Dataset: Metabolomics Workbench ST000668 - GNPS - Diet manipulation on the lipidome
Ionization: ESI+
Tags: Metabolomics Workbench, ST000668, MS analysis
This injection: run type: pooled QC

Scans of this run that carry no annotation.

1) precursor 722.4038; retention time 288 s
102.1283:53 455.1276:3 509.1828:6 510.1875:6 511.1894:12 565.2453:5 567.2533:7 621.3088:100 623.3158:38 659.2640:54

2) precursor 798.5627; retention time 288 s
184.0725:37 621.3081:20 659.2653:3 722.4274:44 749.4009:4 780.5513:100 798.5624:86

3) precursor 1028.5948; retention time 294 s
565.2450:6 621.3088:100 638.3349:36 1028.6100:11

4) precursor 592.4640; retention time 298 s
149.0235:100 167.0332:12 191.0704:6 209.0816:5 279.1608:8 391.2856:22 592.4710:49

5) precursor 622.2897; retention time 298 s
149.0233:8 223.0516:10 279.1154:7 280.1177:6 335.1778:6 336.1815:7 391.2844:15 453.1223:7 454.1289:12 509.1847:17 510.1885:49 565.2469:6 566.2513:44 592.4704:100

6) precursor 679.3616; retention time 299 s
59.0632:12 643.2933:44 679.3653:100

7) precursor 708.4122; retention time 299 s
88.1136:14 643.2933:2 679.3655:36 708.4175:100

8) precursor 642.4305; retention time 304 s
223.0534:8 325.3087:13 354.3723:36 391.2828:15 413.2638:38 436.3443:13 453.1206:9 458.4203:97 485.3608:71 509.1863:27 565.2372:15 621.3122:100 625.4067:20 642.4347:14

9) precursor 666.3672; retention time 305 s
325.3075:11 354.3739:14 391.2810:5 413.2651:19 436.3452:5 458.4193:52 485.3589:40 509.1843:17 565.2481:14 591.3000:4 621.3082:100 625.4094:23 642.4345:10 666.3660:86

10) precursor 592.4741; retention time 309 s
104.1049:3 184.0726:6 209.1358:3 233.0377:3 327.0796:13 327.1967:2 338.2610:5 354.2596:3 476.3651:5 522.1141:3 568.4247:41 568.4673:3 575.5021:4 592.4680:100

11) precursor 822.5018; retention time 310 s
184.0731:43 675.5416:100 822.5018:44

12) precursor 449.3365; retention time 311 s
59.0626:100 149.0229:48 167.0320:6 191.0709:6 209.0799:7 279.1579:8 391.2836:32 429.2390:3 429.3511:3 449.3325:15

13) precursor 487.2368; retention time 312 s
147.1143:5 149.0226:52 165.0288:11 167.0314:20 191.0689:8 209.0810:17 279.1576:26 361.1049:9 391.2798:84 417.1552:57 429.2430:11 429.3776:9 449.3372:100 487.2333:30

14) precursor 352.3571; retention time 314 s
57.0719:3 149.0227:36 177.0069:3 195.0186:9 219.0570:31 279.0887:23 279.1043:4 352.3577:100

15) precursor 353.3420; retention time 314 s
69.0728:50 123.0802:17 149.0282:67 153.1036:25 195.0196:35 219.0549:89 279.0926:100 279.1161:17

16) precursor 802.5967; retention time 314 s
174.1487:9 184.0730:40 325.3093:13 352.3574:8 391.2810:5 436.3422:7 458.4185:89 784.5814:100 802.5903:73

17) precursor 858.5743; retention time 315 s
59.0629:14 184.0723:11 458.4191:28 575.5000:74 784.5807:100 802.5335:4 802.5903:55 834.5898:15 835.5315:10 852.5842:26 858.5684:91

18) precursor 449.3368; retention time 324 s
59.0626:100 149.0231:51 167.0337:11 279.1604:7 350.3415:29 391.2850:34 436.3419:38 449.3367:16

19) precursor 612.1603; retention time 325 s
149.0234:21 223.0638:29 225.0443:14 297.0813:53 299.0612:100 350.3430:36 355.0704:61 371.0969:11 373.0829:18 391.2850:50 436.3427:55 449.3387:65 595.1368:21 612.1636:75

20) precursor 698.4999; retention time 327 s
119.0852:13 340.3563:5 352.3577:10 366.3725:12 415.1768:4 515.4600:4 621.3454:83 639.4526:6 653.4379:20 698.5037:100

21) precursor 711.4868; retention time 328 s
59.0625:4 184.0735:67 652.4668:3 701.5582:100 711.4926:69

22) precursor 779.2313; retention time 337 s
184.0728:30 690.4771:3 711.5382:9 727.5691:26 749.5522:16 774.5613:100 779.2256:12

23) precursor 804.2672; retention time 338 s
184.0734:45 219.1747:100 220.1776:20 221.1802:8 784.5233:9 787.5366:6 801.5510:55 804.2615:12

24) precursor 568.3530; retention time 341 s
383.1366:12 439.2011:51 495.2630:47 551.3224:100 568.3450:8

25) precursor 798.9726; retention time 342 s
184.0732:28 730.5387:4 754.5367:36 780.5543:100

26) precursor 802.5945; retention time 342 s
219.1745:100 220.1774:75 729.4666:8 754.5394:6 780.5540:17 785.5288:54 799.9790:4

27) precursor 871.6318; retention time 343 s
88.1126:3 842.5767:13 843.5844:100 871.6271:15

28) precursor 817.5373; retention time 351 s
179.1063:7 184.0730:13 219.1741:33 688.3928:5 730.5365:16 744.4581:8 759.5656:4 792.5530:100 817.5447:76

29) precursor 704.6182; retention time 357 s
124.9996:4 184.0729:100 184.9603:4 185.0757:39 686.5652:10 702.3218:7

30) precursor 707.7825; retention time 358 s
184.0723:100 185.0754:47 186.0770:39 187.0791:7 688.5701:6 704.5723:23 705.5755:11

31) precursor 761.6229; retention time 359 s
184.0725:18 542.4884:23 666.4807:36 703.5733:54 706.5828:4 725.5549:100

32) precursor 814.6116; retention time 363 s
184.0735:59 756.5532:24 780.5541:100 814.6033:6

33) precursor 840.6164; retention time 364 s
184.0729:23 782.5692:100 828.5488:14 830.5680:85 840.6190:22

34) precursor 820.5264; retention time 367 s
184.0732:24 761.4513:5 780.5538:100 820.5240:39

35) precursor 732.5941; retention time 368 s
184.0735:87 729.5908:100

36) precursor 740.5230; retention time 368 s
184.0734:55 599.5042:57 729.5900:100 732.5555:99 740.5313:76

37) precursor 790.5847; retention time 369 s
184.0736:45 185.0765:7 369.3517:12 404.3885:4 782.5664:5 783.5724:100

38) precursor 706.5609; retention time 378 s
184.0729:100 185.0756:8 579.5323:46

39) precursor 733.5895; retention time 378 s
184.0731:100 185.0757:11

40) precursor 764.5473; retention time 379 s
184.0731:11 579.5330:15 623.5018:100 733.5551:25

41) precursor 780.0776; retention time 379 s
184.0723:14 579.5330:100 751.5432:4 758.5630:6 759.5677:10 760.5745:5 768.5645:9

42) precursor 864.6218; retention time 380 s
184.0722:34 579.5332:75 597.4824:6 721.4727:9 758.5659:20 759.5687:30 760.5708:15 768.5687:7 780.5483:100 782.5635:21 783.5717:30 784.5753:18 806.5662:14

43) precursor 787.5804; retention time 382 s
184.0724:16 185.0763:5 186.0769:4 785.5781:100 787.5856:11

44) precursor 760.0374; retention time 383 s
86.0974:4 124.9996:10 184.0726:100 185.0753:43 186.0769:4 742.5646:3 757.1351:6

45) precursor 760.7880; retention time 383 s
124.9994:4 184.0725:100 185.0752:41 186.0768:20 758.1381:8

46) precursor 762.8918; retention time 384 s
184.0731:91 185.0757:35 186.0771:23 187.0794:3 760.5728:100

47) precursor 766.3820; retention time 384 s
184.0723:24 185.0749:4 186.0771:4 625.5121:7 758.5646:3 760.5714:14 762.5793:100

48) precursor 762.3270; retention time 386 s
184.0727:100 185.0759:41 186.0771:38 187.0803:7

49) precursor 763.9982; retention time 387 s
184.0722:47 185.0757:19 186.0763:22 187.0800:6 579.5310:16 623.5019:36 761.5759:100

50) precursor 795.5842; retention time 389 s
184.0721:11 579.5325:100 580.5349:15 599.5012:37 624.5040:23 740.5178:38 765.5328:43 778.5556:11 795.5762:39

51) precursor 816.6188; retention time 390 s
184.0729:64 758.5670:68 808.5825:100

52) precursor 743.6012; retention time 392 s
184.0724:33 575.5009:53 601.5158:6 602.5200:84 716.5210:34 743.5963:100

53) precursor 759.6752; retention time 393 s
86.0977:3 124.9996:8 184.0725:100 184.8503:4 184.9596:7 185.0748:37 497.3412:4 757.1428:21

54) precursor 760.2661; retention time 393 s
184.0730:100 185.0758:31 186.0775:10 758.1369:5

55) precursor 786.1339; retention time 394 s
184.0737:100 185.0767:16 186.0777:4 784.5854:12

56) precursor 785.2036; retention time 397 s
125.0000:6 184.0730:100 184.9605:4 185.0756:23 783.0727:9

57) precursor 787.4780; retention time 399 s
184.0738:100 185.0766:28 186.0777:19 772.5849:68 785.0731:5

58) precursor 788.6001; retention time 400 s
184.0729:19 185.0760:7 186.0771:6 187.0804:1 605.4901:1 729.4781:3 772.5875:1 784.5826:1 785.5854:1 786.0699:1 786.5873:2 788.5954:100

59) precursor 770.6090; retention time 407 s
184.0734:100 185.0762:23 186.0775:8 361.2731:8 387.2883:10 390.2765:5 609.5219:16 744.5806:15 750.5426:70 768.1273:4

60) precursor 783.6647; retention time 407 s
184.0734:100 185.0760:11 385.2740:6 770.5937:6 774.5891:88

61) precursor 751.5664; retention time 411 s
184.0725:12 361.2727:56 362.2766:63 364.2609:9 387.2880:13 388.2913:17 390.2760:40 391.2791:34 485.2842:6 577.5177:80 610.5250:60 700.5250:26 718.5678:100 733.5305:5

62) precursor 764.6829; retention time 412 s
124.9993:4 184.0727:100 185.0751:14 186.0767:14 187.0795:4 579.5305:11 760.5801:51

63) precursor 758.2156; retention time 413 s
184.0733:100 185.0756:3 585.5214:3 726.5402:12 733.6183:44

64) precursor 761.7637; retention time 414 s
124.9996:6 184.0726:100 184.9596:5 185.0749:30 758.5693:10 759.1475:16

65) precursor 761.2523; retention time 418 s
124.9997:5 184.0727:100 184.9601:4 185.0753:28 759.1482:11

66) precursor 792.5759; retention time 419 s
184.0733:18 651.5346:29 770.6036:6 780.5890:23 792.5850:100

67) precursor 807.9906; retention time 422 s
124.9987:4 184.0733:100 625.5145:3 749.5109:3 786.5991:84 787.6024:30 788.6066:7

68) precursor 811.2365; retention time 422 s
124.9995:3 184.0726:100 185.0753:18 809.0020:7 809.6421:8

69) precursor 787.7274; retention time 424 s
86.0976:3 124.9998:8 184.0727:100 184.8626:4 184.9595:7 185.0750:36 525.3726:4 785.0807:23

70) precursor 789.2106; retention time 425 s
184.0738:100 185.0765:28 186.0778:14 787.6025:13

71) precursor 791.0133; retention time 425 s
184.0730:81 185.0758:32 186.0775:27 187.0798:5 788.6030:100

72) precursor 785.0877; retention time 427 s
184.0723:63 185.0752:5 603.5321:100 744.5541:58 760.5812:3 782.5642:3 783.5688:3

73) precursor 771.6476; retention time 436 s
184.0732:100 185.0760:5 629.5488:6 630.5526:95 769.1526:3

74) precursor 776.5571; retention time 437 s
184.0730:14 385.2729:28 392.2914:12 508.2798:2 603.5316:10 635.5363:7 744.5866:48 776.5660:100

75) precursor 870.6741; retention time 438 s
184.0723:25 760.5802:6 776.5535:25 812.6127:100 818.6025:80

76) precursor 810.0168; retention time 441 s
184.0727:100 361.2724:4 614.5511:6 752.5540:15 755.5656:35

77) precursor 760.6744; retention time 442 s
184.0734:100 185.0763:14 742.6286:4 758.1910:4

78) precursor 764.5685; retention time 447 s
184.0732:100 185.0759:13 186.0773:5 762.5980:50

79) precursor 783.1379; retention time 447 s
184.0727:33 762.5971:3 764.6029:36 772.6180:100

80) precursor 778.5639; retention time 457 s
311.2567:6 313.2727:33 337.2726:28 339.2894:7 387.2876:9 392.2931:3 575.5012:100 593.5113:4 610.1792:6 610.5391:32 778.5696:31

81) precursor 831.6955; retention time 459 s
184.0726:52 773.6412:9 799.6643:99 831.6913:100

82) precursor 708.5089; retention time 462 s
337.2719:7 339.2886:19 439.2017:10 495.2647:38 551.3261:29 601.5132:37 607.3878:44 619.5251:5 625.5162:17 636.5529:16 643.5263:9 660.5512:13 663.4512:100 708.5096:30

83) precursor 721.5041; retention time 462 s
59.0631:12 339.2892:7 439.2041:5 495.2630:20 551.3264:20 580.5349:6 601.5172:14 607.3878:23 625.5166:7 636.5541:9 660.5552:6 663.4502:60 708.5074:22 721.5044:100

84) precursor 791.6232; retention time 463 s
184.0731:59 788.6141:100 791.6250:28

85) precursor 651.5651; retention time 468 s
59.0626:10 149.0228:100 167.0326:15 191.0708:6 209.0806:7 279.1578:12 391.2840:32 651.5633:7

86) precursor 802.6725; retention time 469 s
184.0725:23 185.0756:5 186.0769:3 495.2654:1 496.2667:4 552.3297:3 608.3922:4 622.6081:1 640.6193:2 651.5671:1 664.4547:13 664.5850:15 784.6592:1 802.6648:100

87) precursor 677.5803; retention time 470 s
59.0626:100 149.0229:20 167.0282:5 391.2866:9 436.3443:23 436.3585:8 677.5789:22

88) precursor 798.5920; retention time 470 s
184.0727:56 391.2834:4 641.5836:5 677.5801:7 782.5690:100

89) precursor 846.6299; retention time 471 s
184.0725:22 788.6147:46 799.6653:10 808.5802:19 824.6492:100 846.6409:37

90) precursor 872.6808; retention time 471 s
184.0724:34 787.5596:6 788.6120:100 799.6606:8 808.5804:15 814.6291:56 814.6838:23 824.6498:76 846.6379:67

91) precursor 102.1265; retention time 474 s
60.0474:100 60.0839:39 102.1292:53
